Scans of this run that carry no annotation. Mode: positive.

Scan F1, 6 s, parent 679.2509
strong (>30%): 337.1074 365.1365
medium (5-30%): 338.1071 366.1386 367.1431
weak (<5%): 339.1104 622.0173

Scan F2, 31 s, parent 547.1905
strong (>30%): 337.1050
medium (5-30%): 233.0803 338.1076
weak (<5%): 149.0600 233.0371 337.0056 339.1096

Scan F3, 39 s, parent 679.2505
strong (>30%): 337.1077 365.1353
medium (5-30%): 338.1096 366.1402
weak (<5%): 365.0823 367.1359

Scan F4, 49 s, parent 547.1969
strong (>30%): 337.1054
medium (5-30%): 233.0793 338.1083
weak (<5%): 339.1104

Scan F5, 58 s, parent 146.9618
strong (>30%): 95.0491 105.0347
medium (5-30%): 77.0370 105.0023

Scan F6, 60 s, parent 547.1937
strong (>30%): 337.1065
medium (5-30%): 233.0793 338.1077
weak (<5%): 339.1086

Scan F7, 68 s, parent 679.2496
strong (>30%): 337.1064 365.1364
medium (5-30%): 338.1101 366.1399
weak (<5%): 622.0218

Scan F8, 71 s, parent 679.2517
strong (>30%): 337.1053 365.1375
medium (5-30%): 338.1090 366.1386
weak (<5%): 337.0427 365.0221 367.1489

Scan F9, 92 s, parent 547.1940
strong (>30%): 337.1049
medium (5-30%): 233.0808 338.1103
weak (<5%): 339.1066

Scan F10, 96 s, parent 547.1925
strong (>30%): 337.1044
medium (5-30%): 233.0780 338.1111
weak (<5%): 149.0634 234.0832 337.0417

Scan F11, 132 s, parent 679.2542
strong (>30%): 337.1049 365.1354
medium (5-30%): 338.1095 366.1385
weak (<5%): 339.1122 367.1410 622.0386

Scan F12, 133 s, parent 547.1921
strong (>30%): 337.1049
medium (5-30%): 233.0791 338.1064
weak (<5%): 339.1067

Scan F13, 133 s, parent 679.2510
strong (>30%): 337.1052 365.1365
medium (5-30%): 338.1087 366.1412
weak (<5%): 339.1139 367.1464 622.0269

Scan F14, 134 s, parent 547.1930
strong (>30%): 337.1053
medium (5-30%): 233.0773 338.1088
weak (<5%): 234.0792 338.0602 339.1139

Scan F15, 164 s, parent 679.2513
strong (>30%): 337.1043 365.1365
medium (5-30%): 338.1089 366.1400
weak (<5%): 339.1129

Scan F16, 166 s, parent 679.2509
strong (>30%): 337.1050 365.1373
medium (5-30%): 338.1115 366.1412
weak (<5%): 338.0785 365.0502 366.0686 367.1402

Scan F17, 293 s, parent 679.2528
strong (>30%): 337.1057 365.1368
medium (5-30%): 338.1044 366.1407
weak (<5%): 133.0860 243.0979 365.0467 367.1473

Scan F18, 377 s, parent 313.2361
strong (>30%): 105.0336 149.0605
medium (5-30%): 150.0651 313.2363

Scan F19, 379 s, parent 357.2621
strong (>30%): 357.2631
medium (5-30%): 105.0342 163.0779 355.2832

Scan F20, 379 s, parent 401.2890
strong (>30%): 401.2877
medium (5-30%): 105.0336 149.0603 197.0121 215.0227
weak (<5%): 115.9599 133.9718 151.9806 399.3092

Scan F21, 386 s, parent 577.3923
strong (>30%): 577.3926
medium (5-30%): 261.1114 337.1063 365.1324
weak (<5%): 366.1410

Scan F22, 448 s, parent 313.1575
strong (>30%): 105.0342 149.0603 177.1287
medium (5-30%): 150.0631 161.0966 163.0279 178.1328 181.0393 189.0462 204.0937 207.0540 225.0662 311.1144
weak (<5%): 106.0389 162.1014 163.0759 213.0956 215.0261

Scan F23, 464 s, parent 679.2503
strong (>30%): 337.1071 365.1364
medium (5-30%): 338.1086 366.1412
weak (<5%): 339.1172 367.1398

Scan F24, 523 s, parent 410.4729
strong (>30%): 410.4742
medium (5-30%): 396.4217
weak (<5%): 149.0609

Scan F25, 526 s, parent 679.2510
strong (>30%): 337.1069 365.1364
medium (5-30%): 338.1133 366.1411
weak (<5%): 262.2563 339.1130 367.1440 664.6202

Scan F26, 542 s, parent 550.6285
strong (>30%): 550.6312
medium (5-30%): 337.1054

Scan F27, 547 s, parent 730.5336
strong (>30%): 184.0744
medium (5-30%): 108.0869 137.1106 157.1255 175.1337 195.1512 233.1727 337.1097 337.2729 339.2929 340.2886
weak (<5%): 87.0438 135.1181 166.1299 447.2880 563.3788 587.5415

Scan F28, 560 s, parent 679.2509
strong (>30%): 337.1048 365.1369
medium (5-30%): 338.1082 366.1393
weak (<5%): 367.1393

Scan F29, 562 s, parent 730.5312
strong (>30%): 184.0736 339.2888
medium (5-30%): 108.0862 117.0921 157.1198 175.1341 337.1057 337.2762 587.5378 591.5500 621.4142
weak (<5%): 137.1058 233.1739 340.3004 365.1458 589.5330 680.4700

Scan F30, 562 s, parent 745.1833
strong (>30%): 184.0730 745.1830
medium (5-30%): 99.0786 117.0931 175.1330 185.0772 308.2865 337.1070 438.2926 438.7922 447.2887 467.3072 487.3287 603.5330 604.5371 621.4276 737.5067

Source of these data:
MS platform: maXis
Study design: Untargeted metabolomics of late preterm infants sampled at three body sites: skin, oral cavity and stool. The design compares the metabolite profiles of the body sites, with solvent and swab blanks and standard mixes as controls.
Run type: blank
Method: C18 RP-UPLC maXis Impact positive mode
Keywords: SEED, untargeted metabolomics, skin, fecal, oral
